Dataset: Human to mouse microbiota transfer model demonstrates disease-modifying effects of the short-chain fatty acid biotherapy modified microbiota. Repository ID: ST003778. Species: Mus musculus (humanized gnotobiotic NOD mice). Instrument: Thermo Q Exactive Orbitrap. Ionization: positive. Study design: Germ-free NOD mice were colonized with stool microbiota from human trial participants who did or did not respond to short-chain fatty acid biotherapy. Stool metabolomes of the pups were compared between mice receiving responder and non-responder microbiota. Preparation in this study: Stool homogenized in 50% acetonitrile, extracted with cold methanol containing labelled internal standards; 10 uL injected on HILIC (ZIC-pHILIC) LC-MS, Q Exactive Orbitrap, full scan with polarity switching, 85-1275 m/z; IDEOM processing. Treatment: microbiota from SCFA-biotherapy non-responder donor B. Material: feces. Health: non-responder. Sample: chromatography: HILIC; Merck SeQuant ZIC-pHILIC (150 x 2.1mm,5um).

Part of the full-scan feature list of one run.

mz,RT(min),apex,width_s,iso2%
383.2113,15.21,1.3e6,11,-
387.1763,15.22,1.9e6,33,-
301.6484,15.22,1.6e6,13,-
403.1735,15.22,1.3e6,15,-
192.0872,15.24,1.8e6,19,-
401.1920,15.24,1.7e6,26,-
358.1013,15.24,1.5e6,13,-
379.1873,15.24,1.2e6,16,-
87.0440,15.25,2.2e6,5,-
116.0344,15.25,1.5e6,16,-
371.2294,15.27,4.6e6,15,-
376.1832,15.27,3.3e6,16,-
219.0979,15.27,3.0e6,34,-
403.1352,15.27,1.6e6,26,-
348.1646,15.27,1.2e6,17,-
495.2878,15.28,3.0e6,71,-
174.0877,15.28,2.0e6,26,-
139.0555,15.28,1.6e6,13,-
255.1621,15.28,1.5e6,8,-
307.1501,15.30,5.7e6,20,-
331.1255,15.30,4.9e6,17,-
118.0952,15.30,4.4e6,15,-
134.0814,15.30,3.6e6,18,-
275.1359,15.30,2.3e6,26,-
90.0551,15.30,2.0e6,14,-
118.0542,15.30,1.2e6,17,-
284.1345,15.31,2.2e6,18,-
430.1928,15.31,1.3e6,29,-
192.0660,15.31,1.2e6,19,-
118.0934,15.33,3.8e6,15,-
118.1034,15.33,2.4e6,5,-
386.2038,15.33,2.1e6,17,-
247.1657,15.34,1.9e6,23,-
450.1611,15.34,1.2e6,43,-
130.1593,15.36,3.5e6,36,-
322.1866,15.36,2.2e6,26,-
247.1446,15.36,1.6e6,5,-
220.0292,15.36,1.2e6,31,-
130.0977,15.37,2.5e6,15,-
119.0835,15.37,2.4e6,11,-
97.9914,15.37,2.3e6,42,-
344.2546,15.37,1.3e6,15,-
118.0749,15.39,2.3e6,12,-
279.1343,15.39,1.2e6,17,-
223.0931,15.39,1.2e6,15,-
118.0717,15.40,4.6e6,8,-
176.1161,15.40,3.0e6,9,-
232.0456,15.40,2.6e6,12,-
205.0824,15.40,1.9e6,26,-
381.1786,15.40,1.9e6,22,-
176.1337,15.40,1.7e6,7,-
176.1240,15.40,1.7e6,12,-
379.1700,15.40,1.3e6,16,-
177.1002,15.42,4.1e6,15,-
86.0601,15.42,4.0e6,13,-
176.0873,15.42,3.7e6,13,-
212.6234,15.42,3.1e6,18,-
126.0221,15.43,4.0e6,15,-
447.2092,15.43,3.8e6,19,-
266.0871,15.43,2.4e6,15,-
373.1598,15.45,4.6e6,17,-
139.0686,15.45,1.2e6,15,-
203.1143,15.46,5.9e6,16,-
331.1494,15.46,3.7e6,28,-
262.1038,15.46,3.2e6,18,-
122.0813,15.46,3.0e6,19,-
374.1443,15.46,2.0e6,18,-
423.2353,15.46,1.5e6,11,-
295.1140,15.46,1.4e6,20,-
145.0499,15.46,1.4e6,32,-
460.2029,15.46,1.3e6,15,-
310.1766,15.48,2.8e6,26,-
216.0637,15.48,2.4e6,13,-
329.1934,15.48,1.8e6,14,-
254.1504,15.48,1.5e6,19,-
508.2212,15.48,1.2e6,11,-
352.1605,15.49,4.3e6,34,-
163.0604,15.49,3.9e6,27,-
248.0592,15.49,1.8e6,17,-
383.1797,15.49,1.4e6,15,-
148.0971,15.51,5.3e6,15,-
458.2261,15.51,1.7e6,17,-
371.1450,15.51,1.2e6,15,-
304.1030,15.52,2.2e6,18,-
245.1864,15.52,2.1e6,20,-
419.2055,15.52,1.5e6,13,-
184.0740,15.54,4.4e6,38,-
327.1549,15.54,2.9e6,28,-
263.1242,15.54,2.1e6,15,-
368.1935,15.54,1.9e6,15,-
362.1439,15.54,1.8e6,15,-
406.2194,15.54,1.3e6,20,-
245.1501,15.54,1.3e6,13,-
343.1140,15.54,1.2e6,15,-
416.2149,15.55,5.2e6,59,-
321.1296,15.55,4.6e6,15,-
248.1606,15.55,1.8e6,13,-
162.0876,15.55,1.8e6,14,-
572.3122,15.55,1.7e6,13,-
225.0975,15.55,1.3e6,10,-
277.1400,15.57,5.4e6,18,-
291.1552,15.57,3.3e6,33,-
276.1663,15.57,2.9e6,20,-
469.2034,15.57,2.6e6,21,-
128.0709,15.57,1.9e6,46,-
302.1349,15.57,1.8e6,20,-
254.0697,15.57,1.8e6,16,-
295.1657,15.57,1.6e6,21,-
283.1413,15.57,1.5e6,15,-
224.0670,15.57,1.5e6,15,-
446.1950,15.57,1.4e6,23,-
287.1237,15.57,1.2e6,14,-
265.0900,15.59,5.6e6,13,-
285.1448,15.59,3.8e6,14,-
272.1606,15.59,3.8e6,16,-
253.1114,15.59,2.5e6,20,-
418.2308,15.59,2.4e6,13,-
234.0978,15.59,2.1e6,23,-
333.1785,15.59,1.8e6,21,-
338.1643,15.59,1.8e6,16,-
288.1202,15.59,1.7e6,16,-
380.1827,15.59,1.2e6,14,-
191.0669,15.60,5.9e6,15,-
319.1486,15.60,4.1e6,19,-
205.1190,15.60,2.3e6,23,-
359.1431,15.60,1.5e6,18,-
318.1670,15.62,1.5e6,14,-
268.1286,15.63,2.7e6,36,-
299.1602,15.63,1.9e6,16,-
421.1932,15.63,1.3e6,19,-
259.1406,15.65,5.4e6,16,-
365.1059,15.65,2.4e6,49,-
452.2146,15.65,2.0e6,15,-
304.1510,15.65,1.3e6,18,-
248.1134,15.66,4.5e6,17,-
238.0928,15.66,3.0e6,26,-
184.0281,15.66,2.2e6,15,-
405.1988,15.66,1.6e6,18,-
150.0765,15.68,5.6e6,16,-
241.1189,15.68,2.0e6,19,-
264.6193,15.68,2.0e6,17,-
296.0983,15.69,4.7e6,20,-
340.1877,15.69,2.6e6,19,-
375.1173,15.69,2.3e6,19,-
316.1873,15.69,2.1e6,16,-
397.2337,15.69,1.5e6,13,-
231.0982,15.71,4.2e6,14,-
382.1728,15.71,3.6e6,29,-
195.0295,15.72,4.4e6,15,-
360.1757,15.72,4.0e6,17,-
246.1091,15.72,2.1e6,16,-
309.1817,15.72,1.6e6,16,-
290.0876,15.74,5.1e6,17,-
343.1869,15.74,2.2e6,15,-
304.1700,15.74,2.1e6,17,-
342.1668,15.75,4.4e6,18,-
344.1568,15.77,1.2e6,22,-
269.1864,15.78,3.1e6,38,-
433.1932,15.78,1.4e6,9,-
429.0952,15.80,3.4e6,20,-
398.1331,15.81,4.6e6,17,-
254.1240,15.81,4.1e6,16,-
273.0610,15.81,1.9e6,16,-
406.1464,15.81,1.5e6,16,-
389.1181,15.83,2.3e6,17,-
409.1686,15.83,2.2e6,21,-
222.6144,15.83,1.8e6,9,-
300.1924,15.83,1.4e6,13,-
326.1451,15.84,1.8e6,41,-
233.1250,15.86,2.9e6,17,-
354.1663,15.86,1.8e6,16,-
296.1613,15.86,1.4e6,18,-
168.0789,15.87,2.2e6,49,-
444.2219,15.87,2.0e6,15,-
230.0775,15.87,1.3e6,12,-
312.1567,15.87,1.3e6,14,-
399.1447,15.89,3.8e6,22,-
244.1661,15.89,2.5e6,53,-
434.2151,15.89,2.4e6,19,-
113.0711,15.89,2.4e6,14,-
367.1140,15.89,2.3e6,14,-
291.1196,15.89,1.6e6,41,-
339.1544,15.90,2.8e6,15,-
198.0857,15.90,2.3e6,15,-
330.1187,15.90,1.6e6,17,-
225.1239,15.90,1.5e6,14,-
324.1923,15.90,1.4e6,16,-
264.1712,15.90,1.3e6,29,-
209.1403,15.92,1.3e6,15,-
127.0687,15.94,3.3e6,15,-
232.0822,15.97,2.1e6,17,-
473.2117,15.97,1.7e6,39,-
275.1724,15.97,1.6e6,13,-
144.1023,15.97,1.3e6,31,-
132.1022,15.98,1.4e6,19,-
261.1566,15.98,1.4e6,17,-
452.1764,16.00,1.9e6,24,-
221.0774,16.00,1.3e6,22,-
366.1299,16.01,2.9e6,15,-
492.1935,16.01,2.7e6,40,-
260.1360,16.01,2.5e6,15,-
486.1823,16.01,2.0e6,32,-
325.1765,16.01,1.5e6,17,-
393.1866,16.01,1.5e6,19,-
345.1655,16.01,1.5e6,29,-
382.0832,16.03,1.6e6,34,-
278.1869,16.03,1.3e6,25,-
253.1189,16.04,1.3e6,9,-
513.1223,16.04,1.2e6,30,-
132.0658,16.06,2.1e6,24,-
351.1762,16.07,4.6e6,42,-
319.1624,16.07,3.4e6,18,-
515.2731,16.07,1.6e6,38,-
314.1843,16.09,1.6e6,14,-
343.1722,16.09,1.3e6,23,-
368.1815,16.09,1.2e6,22,-
233.1501,16.10,4.3e6,16,-
307.0962,16.10,2.3e6,16,-
271.1289,16.12,3.7e6,14,-
373.1598,16.12,1.7e6,15,-
257.1502,16.13,5.8e6,20,-
266.1869,16.13,2.4e6,27,-
311.0744,16.13,1.6e6,14,-
399.1761,16.13,1.6e6,27,-
192.1389,16.13,1.3e6,103,-
285.1446,16.13,1.2e6,17,-
390.1999,16.13,1.2e6,21,-
472.2084,16.15,5.2e6,37,-
286.1766,16.15,2.6e6,16,-
220.1191,16.15,2.4e6,17,-
273.1191,16.15,1.4e6,17,-
335.1581,16.15,1.4e6,29,-
389.1333,16.15,1.3e6,18,-
295.1657,16.15,1.3e6,15,-
417.1865,16.16,4.6e6,25,-
291.1543,16.16,2.7e6,20,-
261.1447,16.16,2.4e6,14,-
407.2295,16.20,2.2e6,16,-
361.1593,16.23,5.0e6,17,-
463.2045,16.23,3.3e6,41,-
456.2136,16.23,2.4e6,35,-
338.1831,16.24,5.6e6,15,-
98.0602,16.26,2.4e6,15,-
204.0985,16.27,5.8e6,24,-
135.0847,16.27,2.5e6,14,-
309.1293,16.27,1.3e6,19,-
197.0984,16.29,4.3e6,18,-
334.1617,16.29,2.5e6,23,-
428.1773,16.29,1.4e6,34,-
360.1675,16.30,1.8e6,34,-
239.1507,16.32,1.4e6,29,-
271.1410,16.33,4.3e6,17,-
172.0721,16.33,1.8e6,18,-
358.2098,16.33,1.3e6,15,-
94.9297,16.37,3.8e6,18,-
285.1570,16.38,1.2e6,18,-
262.1519,16.40,1.6e6,18,-
264.0720,16.41,1.9e6,16,-
304.1620,16.41,1.5e6,15,-
402.2025,16.41,1.3e6,32,-
267.1353,16.43,2.1e6,13,-
289.1502,16.43,1.6e6,18,-
262.0500,16.44,1.9e6,17,-
300.0959,16.44,1.5e6,13,-
261.0489,16.46,2.3e6,17,-
169.0330,16.47,2.1e6,17,-
531.2681,16.49,5.0e6,28,-
404.2150,16.49,3.6e6,31,-
317.1468,16.49,2.0e6,28,-
327.1549,16.49,1.6e6,33,-
717.4683,16.49,1.6e6,71,-
372.1862,16.49,1.5e6,30,-
278.0875,16.50,1.6e6,24,-
311.0746,16.50,1.5e6,17,-
377.1546,16.52,2.8e6,15,-
258.1453,16.52,2.2e6,17,-
329.0984,16.53,3.2e6,15,-
335.1007,16.53,3.1e6,15,-
359.1799,16.53,1.4e6,14,-
185.0563,16.53,1.2e6,15,-
205.9857,16.55,3.0e6,17,-
321.1790,16.55,2.4e6,20,-
253.1190,16.55,1.8e6,14,-
532.2707,16.55,1.7e6,23,-
370.2172,16.56,2.4e6,14,-
491.3005,16.58,2.2e6,72,-
471.2201,16.58,1.8e6,22,-
268.1401,16.58,1.5e6,15,-
301.1166,16.58,1.4e6,21,-
277.1230,16.59,3.2e6,19,-
204.1348,16.61,1.6e6,16,-
296.1974,16.63,3.8e6,25,-
276.1546,16.63,1.6e6,17,-
174.1130,16.63,1.3e6,27,-
146.1655,16.64,3.3e6,122,-
192.1242,16.64,1.4e6,20,-
246.1091,16.64,1.3e6,17,-
413.2292,16.66,2.2e6,18,-
329.1564,16.67,2.0e6,16,-
372.1141,16.67,1.5e6,24,-
350.1460,16.70,3.6e6,43,-
160.9018,16.73,3.8e6,63,-
308.1711,16.73,3.8e6,26,-
393.2141,16.73,2.7e6,15,-
407.2292,16.73,2.0e6,20,-
346.1768,16.73,1.5e6,24,-
344.1816,16.73,1.4e6,21,-
94.9297,16.75,6.0e6,5,-
436.2066,16.75,1.3e6,26,-
279.2072,16.75,1.2e6,34,-
94.9297,16.81,6.2e6,5,-
178.8739,16.81,2.0e6,39,-
403.2557,16.81,2.0e6,16,-
310.1765,16.82,1.5e6,17,-
543.1335,16.84,4.8e6,36,-
337.1723,16.84,3.5e6,19,-
359.1671,16.84,1.3e6,16,-
132.1022,16.85,3.5e6,26,-
347.2294,16.85,3.1e6,16,-
202.6337,16.85,1.6e6,15,-
257.0903,16.87,5.0e6,15,6
160.1336,16.90,1.8e6,22,-
563.2297,16.90,1.3e6,27,-
364.1011,16.91,2.0e6,47,-
246.1272,16.91,1.4e6,51,-
307.2498,16.91,1.2e6,55,-
216.1712,16.93,2.0e6,27,-
308.1279,16.95,3.4e6,15,-
346.0840,16.96,2.1e6,14,-
250.1482,16.98,1.3e6,26,-
437.2406,16.98,1.3e6,15,-
287.1009,16.99,2.0e6,26,-
675.1746,16.99,1.2e6,25,-
94.9297,17.01,5.9e6,11,-
584.1596,17.01,3.4e6,26,-
227.1145,17.01,1.8e6,16,-
420.1974,17.01,1.5e6,16,-
362.1698,17.02,1.4e6,29,-
233.1507,17.04,1.7e6,16,-
255.1707,17.05,3.2e6,71,-
279.1556,17.05,2.8e6,27,-
309.0867,17.05,1.5e6,16,-
235.1289,17.05,1.4e6,15,-
399.2257,17.08,3.3e6,18,-
272.6588,17.08,3.2e6,49,-
654.2456,17.08,2.2e6,39,-
345.1641,17.08,2.0e6,17,-
218.1254,17.10,2.0e6,16,-
349.1361,17.13,3.5e6,15,-
273.1593,17.13,1.6e6,28,-
354.1403,17.13,1.5e6,23,-
326.0496,17.16,3.1e6,109,-
449.2403,17.16,1.9e6,32,-
490.1805,17.16,1.6e6,18,-
491.2450,17.16,1.2e6,26,-
421.1925,17.16,1.2e6,24,-
293.1713,17.17,4.6e6,16,-
188.1482,17.17,1.3e6,26,-
684.2562,17.19,4.7e6,31,-
391.1823,17.19,2.7e6,16,-
705.1851,17.19,2.0e6,34,-
544.3103,17.20,2.5e6,52,-
369.1786,17.22,1.8e6,26,-
222.1089,17.25,5.3e6,17,-
816.2985,17.25,2.3e6,30,-
485.8195,17.25,1.7e6,22,-
306.0822,17.25,1.3e6,13,-
352.1147,17.28,2.4e6,16,-
198.1132,17.28,1.7e6,51,-
326.1441,17.31,1.6e6,28,-
435.2255,17.31,1.4e6,16,-
147.1576,17.33,3.2e6,21,-
258.0977,17.33,1.2e6,17,-
344.1563,17.36,3.4e6,17,-
453.2060,17.36,3.0e6,38,-
978.3519,17.36,2.0e6,29,-
176.1287,17.36,2.0e6,22,-
334.1290,17.36,1.2e6,32,-
846.3091,17.37,3.0e6,30,-
313.1394,17.37,1.3e6,38,-
365.1675,17.39,3.4e6,25,-
425.2141,17.40,2.6e6,18,-
277.1516,17.42,3.8e6,16,-
400.2081,17.43,3.7e6,16,11
347.1222,17.43,3.6e6,21,-
162.0765,17.43,3.1e6,56,-
1008.3631,17.45,1.8e6,28,-
299.1725,17.46,2.2e6,28,-
847.3121,17.46,1.4e6,24,-
160.0973,17.48,5.1e6,42,-
178.1079,17.48,2.5e6,41,-
422.1704,17.50,3.3e6,25,-
277.1764,17.50,3.2e6,39,-
329.1568,17.50,2.5e6,16,-
386.1913,17.50,1.6e6,14,-
331.1477,17.50,1.3e6,22,-
200.0560,17.51,1.4e6,21,-
383.1237,17.53,3.9e6,18,-
405.2191,17.54,1.4e6,24,-
346.1766,17.59,3.8e6,27,-
